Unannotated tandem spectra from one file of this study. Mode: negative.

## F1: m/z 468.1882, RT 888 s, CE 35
- ++++ (> 60 %): 292.155, 451.160
- +++ (25–60 %): 439.160
- ++ (5–25 %): 172.991, 175.024, 275.128, 293.158, 401.146, 401.180
- + (≤ 5 %): 231.139, 400.888, 437.203

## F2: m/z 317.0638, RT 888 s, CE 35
- ++++ (> 60 %): 237.099
- ++ (5–25 %): 193.105, 238.103

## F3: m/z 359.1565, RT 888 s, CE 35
- ++++ (> 60 %): 315.162
- ++ (5–25 %): 316.165

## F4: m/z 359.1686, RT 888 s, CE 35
- ++++ (> 60 %): 113.034, 175.041, 183.119, 193.053
- +++ (25–60 %): 173.007, 280.144, 291.910, 315.061
- ++ (5–25 %): 114.037, 131.046, 184.123, 194.057, 266.855, 271.068, 277.029, 278.996, 279.113, 291.135, 293.002, 315.164, 316.065, 341.192
- + (≤ 5 %): 162.854, 249.009, 264.911, 312.974, 316.207, 323.993

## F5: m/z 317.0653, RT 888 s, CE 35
- ++++ (> 60 %): 237.085
- ++ (5–25 %): 238.040

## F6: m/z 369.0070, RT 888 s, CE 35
- ++++ (> 60 %): 173.008
- + (≤ 5 %): 174.012

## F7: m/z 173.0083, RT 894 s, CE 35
- ++++ (> 60 %): 92.999
- ++ (5–25 %): 79.913
- + (≤ 5 %): 109.030

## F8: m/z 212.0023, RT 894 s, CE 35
- ++++ (> 60 %): 132.059
- + (≤ 5 %): 167.025

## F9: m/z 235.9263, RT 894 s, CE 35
- ++++ (> 60 %): 195.109
- +++ (25–60 %): 101.939
- ++ (5–25 %): 116.926, 146.928, 192.955, 209.008, 209.020
- + (≤ 5 %): 191.066, 192.966, 218.861, 218.896

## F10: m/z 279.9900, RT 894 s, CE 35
- ++++ (> 60 %): 212.002
- ++ (5–25 %): 213.006, 236.984
- + (≤ 5 %): 145.061, 155.975, 164.071, 186.856, 197.045, 235.096, 236.129, 253.039, 261.846

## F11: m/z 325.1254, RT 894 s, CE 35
- ++++ (> 60 %): 113.037
- +++ (25–60 %): 175.043, 246.102
- ++ (5–25 %): 85.039, 95.024, 173.009, 237.158, 279.885, 307.113
- + (≤ 5 %): 99.019, 103.015, 114.040, 149.076, 244.085, 278.881, 278.905, 280.183, 280.920, 281.003

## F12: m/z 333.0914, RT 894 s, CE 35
- ++++ (> 60 %): 135.058, 315.078
- +++ (25–60 %): 273.064, 316.085
- ++ (5–25 %): 135.019, 148.067, 157.042, 165.071, 175.057, 177.073, 189.074, 197.026, 199.057, 207.086, 217.070, 229.070, 244.059, 245.066, 251.116, 252.120, 253.073, 253.096, 270.160, 271.085
- + (≤ 5 %): 134.050, 225.023, 227.054, 274.069

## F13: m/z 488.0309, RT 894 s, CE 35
- ++++ (> 60 %): 452.054
- +++ (25–60 %): 313.109, 389.769, 416.077
- ++ (5–25 %): 175.024, 187.006, 198.865, 260.873, 299.889, 300.067, 311.149, 311.999, 312.085, 313.000, 313.090, 313.166, 368.787, 390.774, 391.980, 407.969, 416.784, 420.841, 421.124, 427.198, 450.038, 453.057, 457.209, 469.207

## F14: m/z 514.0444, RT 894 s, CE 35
- ++++ (> 60 %): 325.903
- +++ (25–60 %): 434.087
- ++ (5–25 %): 187.007, 326.905, 338.013, 339.013, 433.892, 445.207, 445.784, 446.022, 446.844, 446.923, 447.118, 447.222, 467.927, 497.066
- + (≤ 5 %): 209.892, 222.900, 251.903, 294.848, 294.973, 406.878, 435.091, 445.178, 446.786, 467.158, 468.005, 485.876

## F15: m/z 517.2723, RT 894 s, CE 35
- ++++ (> 60 %): 319.224
- ++ (5–25 %): 197.043, 320.227, 341.121, 499.252
- + (≤ 5 %): 397.211, 441.241, 500.256

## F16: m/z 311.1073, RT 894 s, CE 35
- ++++ (> 60 %): 113.035
- +++ (25–60 %): 135.058, 175.042
- ++ (5–25 %): 85.038, 95.023, 242.967
- + (≤ 5 %): 99.018, 103.013, 114.039, 174.973, 231.088

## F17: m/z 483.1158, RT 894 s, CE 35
- ++++ (> 60 %): 363.165
- ++ (5–25 %): 273.007, 306.135, 350.785, 364.169, 437.886, 437.963
- + (≤ 5 %): 175.024, 187.007, 272.829, 287.831, 299.889, 307.118, 307.166, 392.815, 415.124, 437.088, 448.022

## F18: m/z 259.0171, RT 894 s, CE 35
- ++++ (> 60 %): 179.052
- ++ (5–25 %): 180.056
- + (≤ 5 %): 195.049, 221.864

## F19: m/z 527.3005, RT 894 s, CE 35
- ++++ (> 60 %): 319.223
- +++ (25–60 %): 481.290
- ++ (5–25 %): 320.227, 482.294

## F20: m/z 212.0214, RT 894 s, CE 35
- ++++ (> 60 %): 132.057
- ++ (5–25 %): 133.060
- + (≤ 5 %): 80.971, 167.086

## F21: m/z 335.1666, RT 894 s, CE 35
- ++++ (> 60 %): 113.035, 159.118, 175.041
- ++ (5–25 %): 160.120, 193.053, 255.111, 270.160, 317.227
- + (≤ 5 %): 95.023, 114.038, 173.007, 176.045, 271.164, 307.925, 317.080

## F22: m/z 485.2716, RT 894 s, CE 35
- ++++ (> 60 %): 427.260
- ++ (5–25 %): 383.230, 428.264

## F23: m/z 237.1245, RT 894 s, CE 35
- ++++ (> 60 %): 196.112
- +++ (25–60 %): 116.926, 193.893, 209.008
- ++ (5–25 %): 101.939, 107.048, 145.928, 146.928, 151.084, 192.955, 192.966, 193.082, 193.093, 193.130, 193.905, 196.124, 209.020, 218.861, 218.875, 218.896, 219.839
- + (≤ 5 %): 117.926, 126.090, 146.939, 147.932, 156.892, 194.078, 219.853

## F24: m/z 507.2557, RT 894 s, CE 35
- ++++ (> 60 %): 185.063
- +++ (25–60 %): 229.093, 317.154, 321.188, 365.218, 409.248
- ++ (5–25 %): 141.033, 189.097, 211.081, 233.127, 255.111, 273.124, 277.158, 299.142, 343.172, 383.230, 387.202, 431.232
- + (≤ 5 %): 183.047, 186.066, 227.077, 322.191, 361.184, 366.221, 405.214, 410.251, 507.255

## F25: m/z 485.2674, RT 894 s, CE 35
- ++++ (> 60 %): 427.255
- ++ (5–25 %): 383.225, 428.259
- + (≤ 5 %): 384.228

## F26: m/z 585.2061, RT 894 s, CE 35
- ++++ (> 60 %): 541.211
- ++ (5–25 %): 479.206, 495.202, 523.199, 542.214, 567.193
- + (≤ 5 %): 477.190, 480.208, 527.196, 568.195

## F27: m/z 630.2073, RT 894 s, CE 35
- ++++ (> 60 %): 497.181, 540.203, 585.204
- +++ (25–60 %): 512.169
- ++ (5–25 %): 438.163, 452.143, 498.185, 541.208, 586.208
- + (≤ 5 %): 409.121, 500.169, 513.174, 527.195, 528.165

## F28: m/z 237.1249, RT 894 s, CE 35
- ++++ (> 60 %): 195.120
- ++ (5–25 %): 116.926, 193.894, 196.113
- + (≤ 5 %): 145.928, 193.905, 196.124, 209.008, 209.020

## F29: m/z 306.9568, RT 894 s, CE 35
- ++++ (> 60 %): 187.013
- ++ (5–25 %): 188.005, 188.016
- + (≤ 5 %): 96.958, 124.005, 226.973, 226.987, 238.865, 260.923, 261.996, 263.858, 263.876, 269.933, 269.952

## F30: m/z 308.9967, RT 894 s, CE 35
- ++++ (> 60 %): 173.009, 215.001
- +++ (25–60 %): 213.005
- ++ (5–25 %): 124.020, 216.004, 228.958, 228.971, 241.003, 262.029, 291.150
- + (≤ 5 %): 174.012, 174.973, 181.048, 220.875, 221.898, 240.952, 242.038, 248.117, 262.913, 265.159, 267.161
